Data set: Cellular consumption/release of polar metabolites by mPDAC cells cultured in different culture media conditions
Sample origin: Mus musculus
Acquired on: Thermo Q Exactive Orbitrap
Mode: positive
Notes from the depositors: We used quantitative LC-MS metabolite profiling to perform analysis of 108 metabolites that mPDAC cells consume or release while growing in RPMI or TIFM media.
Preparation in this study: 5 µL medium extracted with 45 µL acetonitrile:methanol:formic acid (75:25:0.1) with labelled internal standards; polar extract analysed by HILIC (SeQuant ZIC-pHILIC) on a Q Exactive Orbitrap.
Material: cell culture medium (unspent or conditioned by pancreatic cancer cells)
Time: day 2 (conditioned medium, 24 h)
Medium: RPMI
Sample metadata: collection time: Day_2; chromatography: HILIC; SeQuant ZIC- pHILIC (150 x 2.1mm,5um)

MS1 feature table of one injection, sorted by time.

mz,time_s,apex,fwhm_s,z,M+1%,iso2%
212.140,485,6.2e5,98,-,-,-
159.540,485,4.5e5,9,-,-,-
121.071,485,2.5e5,17,-,-,-
130.087,485,2.0e5,11,-,-,-
219.133,485,1.5e5,11,-,-,-
74.237,485,1.1e5,8,-,-,-
206.234,485,1.1e5,11,-,-,-
443.244,487,5.5e5,9,-,-,-
121.102,487,4.4e5,15,-,-,-
189.124,487,3.5e5,14,-,-,-
287.153,487,3.1e5,9,-,-,-
553.847,487,2.4e5,8,-,-,-
143.082,487,2.4e5,28,-,-,-
300.106,487,2.3e5,11,-,-,-
158.082,487,1.6e5,12,-,-,-
262.067,487,1.4e5,18,-,-,-
437.231,488,5.8e5,6,-,-,-
448.124,488,3.8e5,15,-,-,-
335.042,488,2.4e5,8,-,-,-
90.092,488,2.0e5,28,-,-,-
555.238,488,1.6e5,9,-,-,-
168.069,488,1.5e5,9,-,-,-
526.101,488,1.4e5,15,-,-,-
192.273,488,1.1e5,13,-,-,-
184.109,488,1.0e5,21,-,-,-
306.182,489,1.6e5,12,-,-,-
205.905,489,1.4e5,11,-,-,-
98.072,489,8.4e4,38,-,-,-
343.147,490,3.7e5,11,-,-,-
337.160,490,3.4e5,13,-,-,-
360.124,490,2.2e5,9,-,-,-
181.109,490,1.6e5,11,-,-,-
72.081,490,1.2e5,13,-,-,-
526.192,490,1.1e5,5,-,-,-
322.160,490,1.0e5,7,-,-,-
692.168,490,9.9e4,8,-,-,-
160.076,490,9.4e4,17,-,-,-
242.159,490,7.2e4,7,-,-,-
140.082,491,5.0e5,14,-,-,-
556.234,491,4.7e5,11,-,-,-
367.129,491,4.3e5,14,-,-,-
667.303,491,4.1e5,11,-,-,-
182.072,491,3.9e5,4,-,-,-
503.243,491,3.6e5,7,-,-,-
305.154,491,3.3e5,11,-,-,-
258.053,491,3.1e5,18,-,-,-
366.187,491,3.0e5,9,-,-,-
426.228,491,2.6e5,15,-,-,-
675.288,491,2.6e5,9,-,-,-
505.263,491,2.6e5,12,-,-,-
674.290,491,2.5e5,7,-,-,-
163.098,491,2.3e5,8,-,-,-
342.195,491,2.2e5,9,-,-,-
193.095,491,2.2e5,12,-,-,-
666.305,491,2.1e5,7,-,-,-
100.112,491,1.6e5,13,-,-,-
280.093,491,1.6e5,11,-,-,-
128.071,491,1.6e5,26,-,-,-
150.059,491,1.3e5,25,-,-,-
227.133,491,1.0e5,7,-,-,-
196.049,491,9.6e4,9,-,-,-
246.134,491,7.4e4,17,-,-,-
261.122,492,5.8e5,50,-,-,-
159.536,492,2.4e5,4,-,-,-
250.052,492,2.4e5,19,-,-,-
527.098,492,2.4e5,16,-,-,-
206.082,492,1.7e5,13,-,-,-
508.222,492,1.7e5,8,-,-,-
118.066,492,1.6e5,8,-,-,-
338.191,492,1.6e5,7,-,-,-
177.070,492,1.4e5,18,-,-,-
302.148,492,1.4e5,15,-,-,-
608.212,492,1.2e5,7,-,-,-
668.197,492,1.2e5,13,-,-,-
217.119,492,9.8e4,9,-,-,-
86.097,492,7.7e4,12,-,-,-
360.173,492,7.7e4,6,-,-,-
213.124,492,7.2e4,21,-,-,-
291.169,494,5.6e5,19,-,-,-
443.168,494,3.4e5,14,-,-,-
170.093,494,3.2e5,13,-,-,-
142.134,494,3.0e5,82,-,-,-
164.101,494,3.0e5,15,-,-,-
119.049,494,2.8e5,13,-,-,-
614.190,494,2.2e5,11,-,-,-
275.104,494,2.0e5,14,-,-,-
164.071,494,1.8e5,11,-,-,-
273.091,494,1.6e5,13,-,-,-
285.049,494,1.2e5,11,-,-,-
662.500,494,1.2e5,14,-,-,-
613.194,494,1.1e5,11,-,-,-
200.165,494,1.1e5,71,-,-,-
280.140,494,1.0e5,15,-,-,-
283.045,494,9.0e4,9,-,-,-
137.060,494,8.2e4,15,-,-,-
300.244,494,6.9e4,13,-,-,-
393.170,495,2.6e5,13,-,-,-
346.140,495,2.2e5,15,-,-,-
180.083,495,2.0e5,8,-,-,-
216.067,495,1.8e5,16,-,-,-
638.151,495,1.7e5,9,-,-,-
159.596,495,1.3e5,9,-,-,-
260.059,495,1.1e5,8,-,-,-
177.116,495,9.3e4,11,-,-,-
470.106,495,6.8e4,6,-,-,-
174.097,495,6.7e4,13,-,-,-
352.160,495,5.7e4,9,-,-,-
283.053,496,4.8e5,18,-,-,-
116.067,496,4.1e5,8,-,-,-
182.075,496,3.0e5,13,-,-,-
214.100,496,2.6e5,20,-,-,-
226.046,496,2.5e5,14,-,-,-
180.068,496,2.1e5,5,-,-,-
183.079,496,2.0e5,13,-,-,-
391.163,496,1.6e5,9,-,-,-
215.095,496,1.2e5,13,-,-,-
220.098,496,8.6e4,12,-,-,-
305.034,496,8.6e4,12,-,-,-
91.054,496,7.4e4,14,-,-,-
130.985,496,7.3e4,7,-,-,-
278.097,497,4.4e5,18,-,-,-
212.106,497,1.9e5,14,-,-,-
288.204,497,1.0e5,20,-,-,-
394.353,497,8.3e4,11,-,-,-
173.117,497,7.8e4,8,-,-,-
188.129,497,7.2e4,30,-,-,-
174.149,497,6.1e4,61,-,-,-
266.101,497,4.7e4,29,-,-,-
205.128,498,1.9e5,15,-,-,-
117.068,498,1.5e5,7,-,-,-
184.089,498,1.2e5,12,-,-,-
151.097,498,1.0e5,10,-,-,-
335.158,498,7.3e4,16,-,-,-
173.129,498,5.7e4,37,-,-,-
189.149,498,5.1e4,47,-,-,-
350.327,498,5.0e4,42,-,-,-
362.026,499,4.7e5,30,-,-,-
267.119,499,3.9e5,13,-,-,-
315.159,499,3.1e5,15,-,-,-
357.071,499,1.4e5,21,-,-,-
384.008,499,1.2e5,11,-,-,-
495.137,499,1.1e5,15,-,-,-
130.061,499,5.5e4,42,-,-,-
221.114,499,5.0e4,7,-,-,-
243.135,499,4.9e4,24,-,-,-
305.177,501,4.1e5,15,-,-,-
148.097,501,3.8e5,57,-,-,-
250.140,501,2.3e5,13,-,-,-
249.137,501,1.5e5,13,-,-,-
104.067,501,1.2e5,13,-,-,-
159.532,501,1.1e5,6,-,-,-
361.030,501,1.1e5,16,-,-,-
136.097,501,8.0e4,45,-,-,-
82.048,501,6.7e4,54,-,-,-
197.054,501,6.1e4,10,-,-,-
114.092,501,6.0e4,22,-,-,-
183.161,501,5.3e4,19,-,-,-
128.082,501,4.4e4,42,-,-,-
86.060,502,3.4e5,50,-,-,-
290.270,502,1.4e5,48,-,-,-
201.088,502,1.4e5,46,-,-,-
131.163,502,9.8e4,20,-,-,-
234.134,502,5.5e4,35,-,-,-
342.203,503,1.1e5,39,-,-,-
170.129,503,8.0e4,30,-,-,-
246.243,503,7.2e4,61,-,-,-
89.071,503,7.0e4,52,-,-,-
157.170,503,6.3e4,45,-,-,-
147.081,503,5.8e4,40,-,-,-
297.218,503,5.2e4,35,-,-,-
294.156,504,7.9e4,38,-,-,-
212.129,504,7.4e4,34,-,-,-
240.171,504,6.2e4,20,-,-,-
138.092,504,6.2e4,39,-,-,-
180.087,504,5.7e4,7,-,-,-
144.066,504,5.3e4,14,-,-,-
447.279,504,5.0e4,10,-,-,-
226.141,505,1.2e5,16,-,-,-
181.100,505,6.5e4,11,-,-,-
224.134,505,4.6e4,10,-,-,-
122.096,505,4.5e4,10,-,-,-
226.181,507,1.2e5,54,-,-,-
264.167,507,5.8e4,14,-,-,-
292.153,507,5.1e4,10,-,-,-
172.110,507,5.0e4,27,-,-,-
169.137,508,6.2e5,12,-,-,-
282.119,508,1.3e5,12,-,-,-
230.125,508,7.2e4,18,-,-,-
106.075,508,6.9e4,34,-,-,-
89.079,508,6.0e4,43,-,-,-
384.158,509,2.4e5,13,-,-,-
168.133,509,5.4e4,8,-,-,-
153.078,509,4.8e4,12,-,-,-
171.121,509,4.6e4,19,-,-,-
150.039,510,5.4e4,8,-,-,-
261.145,512,1.2e5,19,-,-,-
251.076,512,7.5e4,11,-,-,-
279.102,512,7.2e4,15,-,-,-
196.119,512,7.1e4,8,-,-,-
237.137,512,6.2e4,13,-,-,-
